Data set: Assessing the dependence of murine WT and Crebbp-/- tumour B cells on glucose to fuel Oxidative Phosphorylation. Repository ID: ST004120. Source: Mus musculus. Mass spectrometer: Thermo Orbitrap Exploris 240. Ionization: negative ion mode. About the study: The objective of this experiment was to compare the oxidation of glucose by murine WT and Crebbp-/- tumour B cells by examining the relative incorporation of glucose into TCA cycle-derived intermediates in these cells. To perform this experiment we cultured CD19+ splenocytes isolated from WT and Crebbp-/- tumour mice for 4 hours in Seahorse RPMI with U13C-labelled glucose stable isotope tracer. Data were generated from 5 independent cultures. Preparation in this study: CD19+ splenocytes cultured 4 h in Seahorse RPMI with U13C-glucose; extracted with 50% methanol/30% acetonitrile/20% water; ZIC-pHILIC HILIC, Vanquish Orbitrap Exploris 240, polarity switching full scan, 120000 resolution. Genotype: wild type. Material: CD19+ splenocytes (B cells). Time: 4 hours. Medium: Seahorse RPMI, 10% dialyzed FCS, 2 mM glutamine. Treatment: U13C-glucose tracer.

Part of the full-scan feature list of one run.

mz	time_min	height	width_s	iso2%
356.101	1.73	4.5e4	19	-
130.051	1.73	4.4e4	20	-
135.030	1.73	3.3e4	9	-
74.025	1.75	1.5e5	9	-
79.957	1.75	1.1e5	20	-
162.960	1.75	4.3e4	30	-
350.095	1.75	4.2e4	29	-
135.045	1.75	4.1e4	6	-
433.100	1.75	3.8e4	13	-
147.045	1.75	3.7e4	17	-
169.054	1.75	3.6e4	19	-
288.058	1.75	3.6e4	11	-
342.998	1.75	3.4e4	6	-
272.019	1.76	1.6e5	39	-
118.051	1.76	1.0e5	21	-
305.994	1.76	6.1e4	16	-
654.238	1.76	5.6e4	30	-
268.071	1.76	5.6e4	17	-
122.025	1.76	5.0e4	36	-
422.172	1.76	4.8e4	17	-
94.030	1.76	4.6e4	54	-
371.072	1.76	3.6e4	31	-
206.047	1.78	6.2e5	43	-
355.098	1.78	3.8e5	39	-
90.971	1.78	1.4e5	18	-
395.090	1.78	8.2e4	17	-
90.019	1.78	4.6e4	35	-
443.150	1.78	3.7e4	36	-
166.059	1.79	7.6e4	19	-
93.019	1.79	5.2e4	11	-
343.063	1.79	3.8e4	17	-
439.116	1.79	3.6e4	28	-
738.220	1.79	3.3e4	24	-
93.001	1.81	1.0e5	42	-
399.124	1.81	6.9e4	37	-
75.006	1.81	5.4e4	5	-
610.212	1.81	4.5e4	35	-
270.102	1.81	3.9e4	16	-
527.133	1.82	7.2e4	15	-
250.037	1.84	2.1e5	44	-
124.040	1.84	4.0e4	41	-
217.066	1.84	3.6e4	15	-
266.011	1.86	4.2e4	35	-
287.008	1.86	3.4e4	12	-
843.344	1.86	3.2e4	14	-
222.021	1.87	4.1e4	26	-
791.542	1.87	3.5e4	6	-
207.050	1.89	4.4e4	51	-
166.051	1.90	5.8e4	9	-
206.163	1.90	3.4e4	11	-
556.326	1.92	3.8e5	6	-
584.357	1.92	2.9e5	6	-
255.229	1.92	1.7e5	7	-
259.073	1.93	3.4e4	9	-
93.035	1.95	4.1e5	23	-
357.047	1.95	1.5e5	18	-
149.001	1.95	7.6e4	18	-
134.047	1.95	4.2e4	55	-
103.999	1.96	2.7e5	29	-
74.025	1.96	1.2e5	10	-
183.078	1.96	1.0e5	5	-
92.022	1.96	8.7e4	27	-
448.179	1.96	4.7e4	30	-
239.023	1.96	4.4e4	28	-
312.011	1.98	1.3e5	40	-
811.532	1.98	4.6e4	19	-
121.030	1.99	3.1e5	8	-
168.082	1.99	4.6e4	40	-
130.087	1.99	3.8e4	28	-
77.013	2.01	4.5e5	12	-
165.058	2.01	1.3e5	17	-
90.042	2.01	4.2e4	55	-
301.072	2.01	3.6e4	37	-
89.043	2.02	6.4e5	29	-
290.029	2.02	1.4e5	42	-
74.025	2.02	1.1e5	10	-
75.017	2.02	6.5e4	6	-
75.013	2.02	6.0e4	25	-
188.939	2.02	4.3e4	37	-
483.106	2.02	3.8e4	37	-
184.086	2.04	6.5e5	7	-
108.996	2.04	2.0e5	10	-
377.983	2.04	3.8e4	32	-
80.917	2.04	3.4e4	9	-
121.041	2.05	4.2e4	32	-
154.947	2.05	3.9e4	32	-
80.965	2.07	5.8e5	7	-
98.949	2.07	3.7e5	4	-
220.062	2.07	1.4e5	25	-
165.058	2.07	1.2e5	5	-
166.060	2.07	5.0e4	7	-
797.565	2.07	3.6e4	14	-
160.015	2.07	3.6e4	31	-
320.896	2.07	3.4e4	18	-
287.008	2.07	3.3e4	31	-
89.043	2.09	6.5e5	254	-
172.958	2.09	1.9e5	32	-
299.044	2.09	3.3e4	26	-
812.543	2.10	3.2e4	32	-
166.066	2.12	4.1e4	54	-
135.045	2.12	3.4e4	40	-
288.058	2.15	3.6e4	27	-
432.024	2.15	3.5e4	19	-
108.996	2.16	2.3e5	26	-
75.013	2.18	4.5e4	6	-
603.119	2.19	4.7e4	33	-
251.140	2.19	3.9e4	23	-
414.013	2.19	3.4e4	14	-
80.965	2.21	6.1e5	5	-
75.018	2.21	1.0e5	13	-
194.906	2.21	9.4e4	29	-
99.028	2.21	3.5e4	8	-
165.058	2.23	1.3e5	13	-
74.025	2.23	1.2e5	9	-
79.957	2.23	6.6e4	7	-
491.991	2.23	4.4e4	22	-
76.988	2.23	4.3e4	22	-
103.999	2.24	2.9e5	16	-
189.140	2.24	1.3e5	15	-
220.936	2.24	8.8e4	33	-
107.050	2.24	3.7e4	52	-
100.946	2.26	2.4e5	13	-
106.041	2.27	1.2e5	6	-
75.000	2.27	9.5e4	21	-
470.009	2.27	7.6e4	24	-
82.042	2.27	3.5e4	12	-
410.042	2.29	8.0e4	38	-
298.914	2.29	5.0e4	36	-
176.010	2.30	6.0e5	6	-
215.138	2.30	4.1e4	6	-
336.898	2.30	3.8e4	28	-
195.997	2.30	3.3e4	27	-
344.978	2.32	3.5e4	14	-
269.016	2.32	3.2e4	21	-
235.170	2.33	4.2e4	86	-
175.124	2.35	1.0e5	25	-
258.921	2.35	8.6e4	31	-
172.142	2.35	3.5e4	13	-
241.181	2.37	7.7e4	15	-
301.217	2.37	6.5e4	21	-
444.199	2.37	6.1e4	18	-
787.532	2.37	4.5e4	38	-
270.216	2.37	4.3e4	13	-
118.993	2.37	4.0e4	24	-
281.249	2.38	6.4e5	30	-
154.041	2.38	4.7e5	12	-
197.155	2.38	1.7e5	25	-
213.150	2.38	1.2e5	30	-
240.927	2.38	4.7e4	20	-
309.280	2.38	3.9e4	34	-
254.221	2.38	3.7e4	19	-
186.122	2.38	3.7e4	8	-
94.066	2.40	5.0e5	6	-
213.186	2.40	2.2e5	25	-
169.123	2.40	1.4e5	28	-
175.002	2.40	1.2e5	9	-
183.139	2.40	1.0e5	24	-
225.186	2.40	8.9e4	24	-
299.202	2.40	8.5e4	20	-
392.031	2.40	5.7e4	36	-
244.985	2.40	4.2e4	30	-
199.007	2.40	4.0e4	15	-
247.022	2.40	3.4e4	19	-
409.046	2.40	3.4e4	6	-
199.170	2.41	2.9e5	25	-
171.139	2.41	2.6e5	29	-
242.221	2.41	8.6e4	25	-
159.007	2.41	5.8e4	8	-
191.119	2.41	5.2e4	15	-
764.523	2.41	4.0e4	23	-
311.223	2.41	3.6e4	36	-
269.249	2.43	4.5e5	31	-
129.092	2.43	3.1e5	15	-
189.140	2.43	2.4e5	22	-
143.108	2.43	2.0e5	24	-
227.165	2.43	1.1e5	25	-
175.061	2.43	3.7e4	18	-
180.078	2.43	3.6e4	15	-
165.046	2.43	3.4e4	20	-
94.066	2.44	5.5e5	14	-
135.971	2.44	4.8e5	16	-
185.155	2.44	2.4e5	31	-
196.025	2.44	1.7e5	21	-
282.252	2.44	1.4e5	31	-
177.092	2.44	8.9e4	21	-
189.132	2.44	8.8e4	17	-
147.093	2.44	5.6e4	30	-
82.043	2.44	5.0e4	18	-
91.030	2.44	4.5e4	43	-
211.134	2.44	3.9e4	25	-
215.165	2.44	3.7e4	22	-
241.217	2.46	5.2e5	27	-
141.092	2.46	1.9e5	22	-
328.155	2.46	1.9e5	21	-
206.163	2.46	5.2e4	22	-
211.170	2.46	5.0e4	33	-
78.919	2.46	3.3e4	20	-
108.082	2.47	1.3e5	24	-
786.529	2.47	9.0e4	45	-
80.012	2.47	6.6e4	22	-
163.088	2.47	6.0e4	26	-
283.228	2.47	4.3e4	34	-
108.009	2.47	4.1e4	43	-
160.077	2.47	3.9e4	18	-
214.189	2.47	3.5e4	16	-
235.121	2.49	9.9e4	22	-
221.155	2.49	7.0e4	18	-
255.197	2.49	6.1e4	35	-
283.192	2.49	5.1e4	29	-
266.011	2.49	3.7e4	6	-
215.138	2.49	3.6e4	12	-
350.095	2.49	3.5e4	6	-
112.986	2.50	2.5e5	20	-
198.954	2.50	2.3e5	29	-
342.135	2.50	1.5e5	18	-
133.077	2.50	1.4e5	25	-
276.932	2.50	9.4e4	31	-
141.021	2.50	6.3e4	27	-
273.076	2.50	6.2e4	21	-
137.024	2.50	6.2e4	12	-
365.088	2.50	5.0e4	16	-
197.118	2.50	4.3e4	19	-
253.086	2.50	4.0e4	78	-
288.058	2.50	3.5e4	4	-
222.021	2.50	3.4e4	20	-
295.228	2.50	3.3e4	29	-
261.113	2.52	8.5e4	19	-
246.057	2.52	6.3e4	8	-
197.958	2.52	5.8e4	11	-
149.072	2.52	4.4e4	21	-
242.961	2.52	3.4e4	10	-
189.092	2.52	3.4e4	6	-
325.184	2.54	5.6e5	17	-
763.561	2.54	3.8e5	10	-
339.200	2.54	2.9e5	18	-
165.021	2.54	1.4e5	7	-
79.957	2.54	1.3e5	14	-
871.655	2.54	1.2e5	11	-
382.100	2.54	5.8e4	4	-
190.016	2.54	5.7e4	31	-
281.151	2.54	5.0e4	39	-
222.041	2.54	4.5e4	27	-
272.093	2.54	3.6e4	11	-
171.103	2.55	6.2e5	14	-
154.087	2.55	3.0e5	9	-
873.671	2.55	2.5e5	11	16
297.153	2.55	2.3e5	23	-
269.103	2.55	2.0e5	15	-
265.148	2.55	1.8e5	19	-
239.112	2.55	1.4e5	14	-
162.982	2.55	9.0e4	25	-
332.065	2.55	7.4e4	16	-
317.139	2.55	7.4e4	12	-
188.952	2.55	4.7e4	5	-
138.988	2.55	4.5e4	19	-
329.159	2.55	4.4e4	22	-
286.010	2.55	4.1e4	22	-
116.035	2.55	4.0e4	26	-
164.984	2.55	3.5e4	25	-
386.182	2.57	4.7e5	10	-
325.156	2.57	1.9e5	13	-
116.929	2.57	1.6e5	15	-
219.114	2.57	1.3e5	7	-
182.989	2.57	1.1e5	19	-
210.114	2.57	1.0e5	17	-
167.054	2.57	8.9e4	14	-
418.187	2.57	8.8e4	14	-
448.212	2.57	8.6e4	6	-
330.171	2.57	7.2e4	22	-
262.145	2.57	7.1e4	16	-
258.968	2.57	7.1e4	5	-
473.283	2.57	6.7e4	15	-
201.150	2.57	4.8e4	7	-
723.516	2.57	4.6e4	9	-
144.992	2.57	4.6e4	15	-
797.565	2.57	4.1e4	16	-
343.138	2.57	3.3e4	16	-
381.203	2.58	6.9e5	16	-
171.066	2.58	6.8e5	3	-
311.169	2.58	6.5e5	16	6
115.077	2.58	5.1e5	4	-
154.041	2.58	5.1e5	189	-
168.057	2.58	4.7e5	176	-
689.418	2.58	3.4e5	6	-
179.989	2.58	2.5e5	17	-
214.135	2.58	2.1e5	20	-
464.315	2.58	2.0e5	4	-
252.135	2.58	2.0e5	6	-
460.328	2.58	1.9e5	5	-
239.093	2.58	1.5e5	14	-
166.050	2.58	7.5e4	30	-
162.031	2.58	7.2e4	12	-
210.077	2.58	5.9e4	12	-
255.088	2.58	5.2e4	6	-
287.008	2.58	4.3e4	17	-
358.129	2.58	4.2e4	9	-
582.341	2.60	6.2e5	4	-
239.140	2.60	6.2e5	27	26
437.267	2.60	6.0e5	4	-
242.176	2.60	5.6e5	4	-
115.030	2.60	5.0e5	22	-
227.093	2.60	3.9e5	6	-
661.387	2.60	3.4e5	5	-
241.072	2.60	3.4e5	6	-
436.283	2.60	2.8e5	4	-
225.077	2.60	2.4e5	6	-
223.061	2.60	2.3e5	7	-
193.051	2.60	1.9e5	6	-
127.076	2.60	1.9e5	9	-
248.080	2.60	1.6e5	6	-
83.025	2.60	9.5e4	13	-
241.108	2.60	8.9e4	6	-
153.992	2.60	8.1e4	20	-
275.093	2.60	7.6e4	17	-
166.994	2.60	7.3e4	290	-
255.160	2.60	4.8e4	30	-
82.042	2.60	4.5e4	8	-
312.145	2.60	4.0e4	12	-
113.061	2.61	6.4e5	5	-
452.278	2.61	5.7e5	4	-
199.061	2.61	5.7e5	4	-
213.077	2.61	5.0e5	4	-
129.056	2.61	4.7e5	4	-
224.093	2.61	4.2e5	4	-
187.061	2.61	3.8e5	4	-
173.118	2.61	3.7e5	6	-
260.129	2.61	3.6e5	4	-
99.045	2.61	3.6e5	4	-
103.999	2.61	3.6e5	63	-
205.051	2.61	3.5e5	4	-
217.108	2.61	3.5e5	3	-
254.103	2.61	3.4e5	5	-
169.087	2.61	3.1e5	4	-
185.046	2.61	3.1e5	5	-
599.320	2.61	3.1e5	4	-
187.097	2.61	3.1e5	4	-
215.092	2.61	2.8e5	4	-
173.046	2.61	2.8e5	4	-
185.118	2.61	2.6e5	22	-
307.166	2.61	2.5e5	11	-
201.077	2.61	2.5e5	5	-
435.252	2.61	2.4e5	4	-
145.051	2.61	2.4e5	5	-
197.082	2.61	2.3e5	4	-
199.134	2.61	2.2e5	22	-
344.150	2.61	2.1e5	5	-
226.929	2.61	2.1e5	4	-
177.056	2.61	2.0e5	5	-
71.014	2.61	1.9e5	47	-
270.098	2.61	1.9e5	6	-
317.124	2.61	1.8e5	6	-
168.030	2.61	1.7e5	5	-
293.176	2.61	1.7e5	28	-
152.072	2.61	1.6e5	12	-
140.072	2.61	1.6e5	6	-
213.113	2.61	1.6e5	14	-
167.071	2.61	1.6e5	4	-
397.198	2.61	1.6e5	5	-
223.109	2.61	1.6e5	6	-
258.114	2.61	1.5e5	4	-
173.082	2.61	1.5e5	5	-
211.098	2.61	1.4e5	6	-
301.006	2.61	1.4e5	117	-
113.024	2.61	1.3e5	4	-
201.113	2.61	1.3e5	6	-
169.051	2.61	1.3e5	4	-
151.040	2.61	1.2e5	6	-
215.129	2.61	1.2e5	7	-
461.160	2.61	1.2e5	19	-
211.061	2.61	1.2e5	6	-
168.067	2.61	1.2e5	10	-
99.009	2.61	1.2e5	5	-
229.108	2.61	1.2e5	7	-
203.155	2.61	1.1e5	5	-
227.129	2.61	1.1e5	12	-
181.087	2.61	1.1e5	6	-
257.140	2.61	1.1e5	5	-
169.060	2.61	1.1e5	6	-
181.051	2.61	1.1e5	5	-
194.082	2.61	1.0e5	6	-
300.026	2.61	9.7e4	6	-
166.051	2.61	9.6e4	12	-
160.015	2.61	9.1e4	4	-
297.280	2.61	9.0e4	27	-
225.044	2.61	8.8e4	6	-
131.071	2.61	8.4e4	5	-
155.108	2.61	8.2e4	23	-
310.130	2.61	7.8e4	6	-
97.030	2.61	7.7e4	7	-
282.995	2.61	7.5e4	32	-
105.046	2.61	6.8e4	30	-
141.056	2.61	6.8e4	18	-
267.233	2.61	6.4e4	22	-
143.035	2.63	5.1e5	4	-
205.064	2.63	4.8e5	5	-
357.061	2.63	4.3e5	3	-
133.992	2.63	3.1e5	3	-
481.750	2.63	2.3e5	3	-
470.254	2.63	2.1e5	3	-
136.991	2.63	2.1e5	6	-
